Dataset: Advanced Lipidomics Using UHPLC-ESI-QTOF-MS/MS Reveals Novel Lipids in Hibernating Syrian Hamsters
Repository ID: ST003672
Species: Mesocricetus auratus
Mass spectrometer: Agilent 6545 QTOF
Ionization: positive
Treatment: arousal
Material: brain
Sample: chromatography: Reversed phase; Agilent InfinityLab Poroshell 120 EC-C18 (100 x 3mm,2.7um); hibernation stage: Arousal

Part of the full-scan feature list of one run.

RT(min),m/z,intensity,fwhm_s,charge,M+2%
17.62,214.012,5.7e2,19,-,-
17.62,898.971,5.5e2,26,-,-
17.62,172.132,5.3e2,28,-,-
17.62,774.982,5.0e2,29,-,-
17.62,680.480,4.9e2,26,-,-
17.62,702.968,4.9e2,10,-,-
17.62,179.117,4.7e2,16,-,-
17.63,771.022,4.9e2,27,-,-
17.63,697.653,4.6e2,13,-,-
17.65,213.045,1.3e3,229,-,-
17.65,760.578,5.1e2,24,-,-
17.65,604.977,5.0e2,30,-,-
17.65,639.614,4.9e2,7,-,-
17.67,477.368,7.2e2,332,-,-
17.67,181.169,6.5e2,31,-,-
17.67,416.373,5.4e2,45,-,-
17.68,924.014,1.0e3,348,-,-
17.68,366.996,9.1e2,338,-,-
17.68,427.388,6.9e2,113,-,-
17.68,415.273,6.2e2,76,-,-
17.68,198.127,4.7e2,12,-,-
17.70,702.975,5.8e2,20,-,-
17.70,270.995,5.6e2,6,-,-
17.70,413.266,5.4e2,23,-,-
17.70,590.533,5.0e2,10,-,-
17.70,440.357,4.7e2,21,-,-
17.72,151.123,6.1e2,24,-,-
17.72,258.279,5.1e2,7,-,-
17.73,283.012,7.7e2,205,-,-
17.73,122.097,6.1e2,21,-,-
17.73,101.060,5.9e2,30,-,-
17.73,494.567,4.9e2,10,-,-
17.73,223.180,4.6e2,8,-,-
17.75,435.379,1.5e3,410,-,-
17.75,463.316,1.1e3,359,-,-
17.75,215.983,7.1e2,20,-,-
17.75,834.994,4.6e2,11,-,-
17.75,436.388,4.5e2,22,-,-
17.77,102.092,8.4e2,34,-,-
17.78,325.227,9.7e2,349,-,-
